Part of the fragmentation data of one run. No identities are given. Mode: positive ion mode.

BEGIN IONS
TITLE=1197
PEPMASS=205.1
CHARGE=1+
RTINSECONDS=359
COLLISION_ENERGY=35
187.9 999
END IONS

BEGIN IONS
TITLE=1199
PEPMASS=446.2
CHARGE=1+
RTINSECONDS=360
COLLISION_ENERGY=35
428.2 25
284.1 999
266.1 68
END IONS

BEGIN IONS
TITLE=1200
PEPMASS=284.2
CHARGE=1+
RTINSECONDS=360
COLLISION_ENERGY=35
284.0 68
267.0 13
266.1 999
239.1 12
142.0 22
END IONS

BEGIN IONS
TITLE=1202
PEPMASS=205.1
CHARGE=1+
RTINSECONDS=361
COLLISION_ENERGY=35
188.0 999
END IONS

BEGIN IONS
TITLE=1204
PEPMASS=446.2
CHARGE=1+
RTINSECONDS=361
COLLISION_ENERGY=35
428.2 24
284.1 999
266.1 73
END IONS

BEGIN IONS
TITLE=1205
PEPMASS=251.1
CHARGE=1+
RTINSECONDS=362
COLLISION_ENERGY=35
251.0 356
234.0 999
209.0 14
192.0 23
162.9 49
123.0 11
115.0 34
113.8 37
88.8 149
71.9 49
END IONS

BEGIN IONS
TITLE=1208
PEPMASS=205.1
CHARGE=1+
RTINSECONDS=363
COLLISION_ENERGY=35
188.0 999
END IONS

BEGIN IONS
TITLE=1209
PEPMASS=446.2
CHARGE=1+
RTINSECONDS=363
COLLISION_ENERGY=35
428.2 22
284.1 999
266.2 73
END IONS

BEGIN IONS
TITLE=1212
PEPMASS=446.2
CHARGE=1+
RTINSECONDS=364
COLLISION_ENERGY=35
428.2 23
284.0 999
266.2 72
END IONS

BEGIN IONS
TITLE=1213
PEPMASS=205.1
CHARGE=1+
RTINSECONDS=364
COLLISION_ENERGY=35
188.1 999
END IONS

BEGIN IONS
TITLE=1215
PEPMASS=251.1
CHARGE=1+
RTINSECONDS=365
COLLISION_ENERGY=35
251.0 358
233.9 999
209.0 12
192.0 26
162.9 57
115.0 27
113.9 32
88.9 142
71.9 49
END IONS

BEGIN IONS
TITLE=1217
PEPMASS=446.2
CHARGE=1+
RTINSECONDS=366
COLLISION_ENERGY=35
428.2 22
284.1 999
266.2 65
END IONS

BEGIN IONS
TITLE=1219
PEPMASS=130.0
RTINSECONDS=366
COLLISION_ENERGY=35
129.8 999
112.9 5
111.9 16
102.0 8
83.8 281
END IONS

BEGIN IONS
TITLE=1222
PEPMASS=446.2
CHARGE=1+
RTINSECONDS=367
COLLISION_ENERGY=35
428.2 23
284.1 999
266.2 75
END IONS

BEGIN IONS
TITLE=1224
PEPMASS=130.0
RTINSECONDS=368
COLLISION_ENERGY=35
129.8 999
112.9 5
112.0 11
101.9 11
83.8 268
END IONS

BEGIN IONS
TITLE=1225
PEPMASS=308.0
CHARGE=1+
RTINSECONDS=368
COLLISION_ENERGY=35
307.9 999
291.1 49
290.0 86
280.8 24
279.9 772
273.1 14
272.2 14
266.9 21
265.9 402
262.9 23
245.0 74
243.9 512
237.8 11
233.2 12
216.0 33
208.9 24
207.9 53
201.8 130
180.0 11
178.9 86
174.8 25
168.7 12
END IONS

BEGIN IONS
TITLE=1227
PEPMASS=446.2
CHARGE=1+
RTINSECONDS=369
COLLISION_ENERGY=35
428.3 25
284.1 999
266.2 68
END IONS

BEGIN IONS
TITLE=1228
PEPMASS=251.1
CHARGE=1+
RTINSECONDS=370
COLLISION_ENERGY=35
251.0 373
234.0 999
192.0 25
163.0 48
114.9 36
113.9 31
88.9 159
71.9 51
END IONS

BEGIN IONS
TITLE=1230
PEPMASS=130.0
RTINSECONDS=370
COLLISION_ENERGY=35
129.9 999
111.9 13
83.8 260
END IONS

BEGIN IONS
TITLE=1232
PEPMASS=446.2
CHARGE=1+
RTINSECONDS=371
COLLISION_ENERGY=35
428.2 30
284.1 999
266.1 74
END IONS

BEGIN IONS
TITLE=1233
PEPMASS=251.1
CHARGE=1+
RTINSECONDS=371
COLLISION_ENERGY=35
251.0 371
234.0 999
192.0 20
163.0 54
115.0 30
113.9 35
88.9 148
71.9 45
END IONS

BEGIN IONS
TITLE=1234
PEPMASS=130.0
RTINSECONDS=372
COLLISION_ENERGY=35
129.9 999
112.9 6
111.9 13
110.0 6
101.9 7
83.8 253
END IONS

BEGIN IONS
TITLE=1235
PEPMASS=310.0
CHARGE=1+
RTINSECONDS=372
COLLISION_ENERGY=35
309.9 999
293.0 37
291.9 92
283.0 16
281.9 958
274.1 30
267.9 417
265.0 20
247.0 43
246.0 341
244.8 21
243.9 141
241.9 14
224.8 11
211.0 14
210.1 27
209.0 36
208.0 40
204.0 92
201.9 47
176.9 28
113.9 74
END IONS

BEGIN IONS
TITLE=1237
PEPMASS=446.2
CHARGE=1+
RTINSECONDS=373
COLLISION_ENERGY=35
428.2 26
284.1 999
266.2 68
END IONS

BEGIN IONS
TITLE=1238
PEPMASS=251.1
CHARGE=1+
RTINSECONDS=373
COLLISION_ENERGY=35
251.0 345
233.9 999
192.0 26
163.0 49
115.0 34
113.8 35
88.9 164
71.9 54
END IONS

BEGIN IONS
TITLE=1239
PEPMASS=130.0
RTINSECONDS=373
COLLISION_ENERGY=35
129.9 999
112.0 12
109.9 6
83.8 288
END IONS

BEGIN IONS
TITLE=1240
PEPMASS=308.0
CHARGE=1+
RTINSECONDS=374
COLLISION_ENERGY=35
307.9 999
298.8 23
291.0 34
290.1 105
280.9 30
279.9 861
273.1 15
270.5 15
267.0 22
265.9 401
263.0 15
261.9 15
244.9 96
243.9 494
237.8 22
223.0 19
216.0 20
208.0 28
201.9 125
178.8 90
174.8 32
161.9 23
END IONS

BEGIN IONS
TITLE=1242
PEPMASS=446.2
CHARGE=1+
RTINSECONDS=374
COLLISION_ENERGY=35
428.2 29
284.1 999
266.2 69
END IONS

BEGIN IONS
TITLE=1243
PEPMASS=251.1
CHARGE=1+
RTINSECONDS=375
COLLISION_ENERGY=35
251.0 351
234.0 999
192.1 21
162.9 61
114.9 37
113.9 35
88.9 155
71.9 43
END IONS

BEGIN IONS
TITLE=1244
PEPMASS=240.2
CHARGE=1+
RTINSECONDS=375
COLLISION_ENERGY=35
240.1 22
222.0 999
195.0 11
142.0 12
END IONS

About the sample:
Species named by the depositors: Solanum lycopersicum
MS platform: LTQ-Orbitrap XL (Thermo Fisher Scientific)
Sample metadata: isolate: KTP001; tissue: fruit; organism: Solanum lycopersicum; dev stage: stage 1 fruit
Data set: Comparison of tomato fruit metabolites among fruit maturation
